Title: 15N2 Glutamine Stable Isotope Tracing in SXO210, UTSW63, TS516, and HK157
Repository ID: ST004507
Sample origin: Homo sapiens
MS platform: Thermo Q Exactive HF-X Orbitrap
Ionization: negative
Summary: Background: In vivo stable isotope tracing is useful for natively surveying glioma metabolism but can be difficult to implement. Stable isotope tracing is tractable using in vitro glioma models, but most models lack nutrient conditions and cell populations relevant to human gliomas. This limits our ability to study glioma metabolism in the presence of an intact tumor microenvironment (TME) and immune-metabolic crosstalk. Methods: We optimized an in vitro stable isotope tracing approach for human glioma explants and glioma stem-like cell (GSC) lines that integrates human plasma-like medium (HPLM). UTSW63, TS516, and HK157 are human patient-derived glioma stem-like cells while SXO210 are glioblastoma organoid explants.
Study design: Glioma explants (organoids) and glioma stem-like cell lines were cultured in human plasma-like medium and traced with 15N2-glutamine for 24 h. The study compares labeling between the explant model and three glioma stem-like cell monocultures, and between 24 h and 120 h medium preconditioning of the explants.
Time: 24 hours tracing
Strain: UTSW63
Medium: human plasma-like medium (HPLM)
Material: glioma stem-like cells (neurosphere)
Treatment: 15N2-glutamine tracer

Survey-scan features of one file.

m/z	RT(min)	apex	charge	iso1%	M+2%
128.892	7.76	1.3e6	1	13	-
124.007	7.78	1.0e8	1	2	5
108.902	7.78	2.5e6	-	-	-
130.889	7.78	1.5e6	1	11	31
147.056	7.80	3.3e7	1	0	2
208.934	7.80	1.2e7	-	-	-
79.957	7.80	4.5e6	-	-	-
540.053	7.80	2.0e6	1	14	-
135.945	7.80	1.0e6	-	-	-
249.022	7.80	1.0e6	-	-	-
336.898	7.80	9.8e5	-	-	-
125.006	7.80	8.3e5	-	-	-
92.928	7.82	1.2e7	-	-	-
94.925	7.82	8.9e6	-	-	-
210.931	7.82	5.0e6	-	-	-
271.004	7.82	4.1e6	1	4	7
181.966	7.82	3.9e6	-	-	-
198.954	7.82	3.6e6	-	-	-
129.045	7.82	2.9e6	1	5	-
312.908	7.82	2.2e6	1	24	50
124.033	7.82	2.0e6	-	-	-
252.941	7.82	1.7e6	-	-	-
183.963	7.82	1.3e6	-	-	-
232.924	7.82	1.2e6	-	-	-
123.982	7.82	1.2e6	-	-	-
286.978	7.82	1.1e6	-	-	-
209.934	7.82	1.0e6	1	8	42
286.912	7.82	1.0e6	-	-	-
197.940	7.82	9.1e5	-	-	-
283.029	7.82	9.0e5	-	-	-
197.958	7.82	7.9e5	-	-	-
124.010	7.82	6.4e5	-	-	-
377.085	7.83	1.4e7	1	11	32
217.029	7.83	1.1e7	1	5	-
145.062	7.83	1.1e7	1	4	4
96.970	7.83	4.3e6	-	-	-
148.059	7.83	4.2e6	1	12	-
258.921	7.83	4.2e6	-	-	-
129.045	7.83	3.7e6	1	4	-
146.059	7.83	3.1e6	1	6	3
183.032	7.83	1.9e6	-	-	-
216.036	7.83	1.8e6	1	15	29
129.032	7.83	1.5e6	-	-	-
98.967	7.83	1.4e6	-	-	-
285.989	7.83	1.0e6	-	-	-
147.023	7.83	1.0e6	-	-	-
203.067	7.83	9.2e5	-	-	-
341.108	7.83	9.1e5	1	24	-
321.966	7.83	8.1e5	-	-	-
276.931	7.83	7.8e5	-	-	-
185.029	7.83	6.8e5	-	-	-
205.014	7.85	1.1e6	-	-	-
132.954	7.85	8.1e5	-	-	-
323.037	7.85	7.5e5	-	-	-
89.024	7.87	9.1e5	-	-	-
212.021	7.89	3.8e6	1	10	-
94.980	7.89	2.2e6	-	-	-
98.967	7.89	1.3e6	-	-	-
119.035	7.91	3.8e6	-	-	-
155.002	7.93	4.4e6	1	2	1
116.972	7.95	6.1e5	-	-	-
155.001	7.97	4.8e6	-	-	-
156.991	7.97	9.2e5	-	-	-
94.980	7.99	3.2e6	-	-	-
172.958	7.99	2.9e6	-	-	-
131.046	7.99	2.1e6	1	4	-
165.019	7.99	1.7e6	-	-	-
73.029	7.99	1.6e6	-	-	-
232.924	7.99	5.9e5	-	-	-
168.043	8.01	1.9e6	1	9	-
242.080	8.01	1.7e6	-	-	-
74.025	8.01	1.5e6	-	-	-
154.947	8.01	6.6e5	-	-	-
212.021	8.05	3.4e6	-	-	-
74.025	8.05	1.9e6	-	-	-
78.959	8.05	1.5e6	-	-	-
214.048	8.06	5.6e6	1	5	-
168.043	8.06	4.9e6	1	4	-
242.080	8.06	4.5e6	1	8	1
73.029	8.08	1.5e6	-	-	-
306.076	8.10	2.8e7	1	10	4
307.073	8.10	6.7e6	1	8	4
146.046	8.10	4.0e6	-	-	-
101.061	8.10	2.4e6	-	-	-
78.959	8.10	1.4e6	-	-	-
272.088	8.10	1.2e6	1	10	-
164.010	8.10	7.5e5	-	-	-
344.032	8.10	6.4e5	1	12	5
328.058	8.12	1.6e6	1	9	6
168.989	8.14	3.9e6	-	-	-
104.035	8.14	1.9e6	1	3	-
165.019	8.16	2.1e6	-	-	-
147.043	8.20	2.0e7	1	5	1
212.021	8.20	3.7e6	-	-	-
171.041	8.20	1.6e6	1	4	-
103.053	8.20	1.3e6	1	4	-
146.046	8.22	9.4e7	1	0	1
147.043	8.22	2.1e7	1	5	1
102.056	8.22	7.3e6	1	3	1
128.035	8.22	6.8e6	1	5	1
147.049	8.22	4.6e6	1	2	3
315.081	8.22	2.4e6	1	11	6
168.028	8.22	2.2e6	1	7	-
129.032	8.22	1.4e6	1	5	-
316.078	8.22	1.0e6	1	8	-
337.063	8.22	8.2e5	1	16	-
101.061	8.24	2.3e6	-	-	-
103.053	8.24	1.6e6	1	3	-
353.037	8.24	7.0e5	1	11	-
375.018	8.24	6.5e5	1	10	-
331.055	8.24	6.0e5	1	8	-
128.035	8.26	6.5e6	-	-	-
171.041	8.26	3.2e6	1	5	-
94.980	8.26	2.4e6	1	2	-
146.013	8.26	1.4e6	1	6	-
146.078	8.26	1.0e6	-	-	-
132.030	8.29	3.9e6	-	-	-
168.989	8.31	3.8e6	-	-	-
132.030	8.37	1.5e7	1	4	1
133.027	8.37	3.3e6	1	4	-
172.958	8.37	2.5e6	-	-	-
88.040	8.37	1.3e6	-	-	-
73.029	8.39	1.6e6	-	-	-
119.035	8.41	3.2e6	-	-	-
155.002	8.41	3.0e6	-	-	-
329.030	8.41	2.1e6	1	10	1
215.032	8.41	9.2e5	-	-	-
94.980	8.43	2.7e6	-	-	-
172.958	8.45	2.8e6	-	-	-
208.934	8.45	1.2e6	-	-	-
87.045	8.45	7.3e5	-	-	-
154.947	8.47	6.1e5	-	-	-
141.017	8.49	3.3e6	-	-	-
212.021	8.51	3.3e6	-	-	-
231.018	8.51	8.0e5	1	6	4
189.053	8.53	8.4e5	1	7	24
188.056	8.55	3.6e6	1	7	2
140.012	8.57	5.4e6	-	-	-
165.019	8.57	3.8e6	-	-	-
161.045	8.57	2.1e6	1	6	-
78.959	8.57	1.7e6	-	-	-
94.981	8.59	2.4e6	1	2	3
119.035	8.61	3.2e6	-	-	-
172.958	8.61	2.4e6	-	-	-
168.989	8.64	4.0e6	-	-	-
179.056	8.64	2.2e6	-	-	-
174.040	8.64	2.0e6	-	-	-
165.019	8.66	4.8e6	1	8	1
212.021	8.66	3.6e6	-	-	-
343.994	8.66	2.2e6	1	10	-
121.029	8.66	1.3e6	-	-	-
141.017	8.68	3.0e6	-	-	-
215.033	8.68	2.1e6	-	-	-
179.056	8.72	7.9e6	1	6	1
239.077	8.74	3.5e6	1	8	1
101.061	8.74	2.5e6	-	-	-
73.029	8.74	1.7e6	-	-	-
210.028	8.74	9.1e5	-	-	-
283.029	8.74	8.3e5	1	6	3
174.040	8.76	5.4e7	1	6	1
315.041	8.76	2.3e7	1	10	1
175.038	8.76	9.6e6	1	6	1
223.037	8.76	6.8e5	-	-	-
130.051	8.78	2.5e6	1	4	-
88.040	8.78	8.0e5	-	-	-
361.007	8.78	6.3e5	1	8	5
78.959	8.80	3.9e6	-	-	-
210.028	8.80	3.7e6	1	3	-
232.010	8.80	8.3e5	-	-	-
333.059	8.82	7.1e5	1	14	-
73.029	8.84	1.5e6	1	3	-
167.997	8.86	9.8e5	-	-	-
606.074	8.88	5.2e6	-	-	-
607.071	8.88	4.2e6	1	14	4
291.083	8.88	2.6e6	1	10	2
352.997	8.88	1.4e6	1	10	53
302.533	8.88	9.7e5	1	9	-
303.031	8.90	6.5e5	-	-	-
608.069	8.90	6.2e5	1	27	-
212.021	8.92	3.3e6	-	-	-
165.019	8.92	2.6e6	-	-	-
96.969	8.92	1.0e6	-	-	-
261.072	8.92	7.8e5	1	9	-
348.001	8.93	2.3e6	1	10	2
156.991	8.97	8.5e5	-	-	-
212.021	8.99	3.2e6	-	-	-
169.015	8.99	8.7e5	1	10	-
168.989	9.01	3.8e6	-	-	-
165.019	9.03	2.2e6	-	-	-
147.030	9.03	2.2e6	1	4	-
117.019	9.03	1.1e6	1	3	-
87.045	9.03	6.9e5	-	-	-
119.035	9.05	3.3e6	-	-	-
208.934	9.05	9.2e5	-	-	-
141.017	9.07	3.3e6	-	-	-
73.029	9.07	1.7e6	-	-	-
172.958	9.11	3.0e6	-	-	-
160.025	9.13	2.0e6	1	5	-
101.061	9.21	2.1e6	-	-	-
346.993	9.25	8.9e5	-	-	-
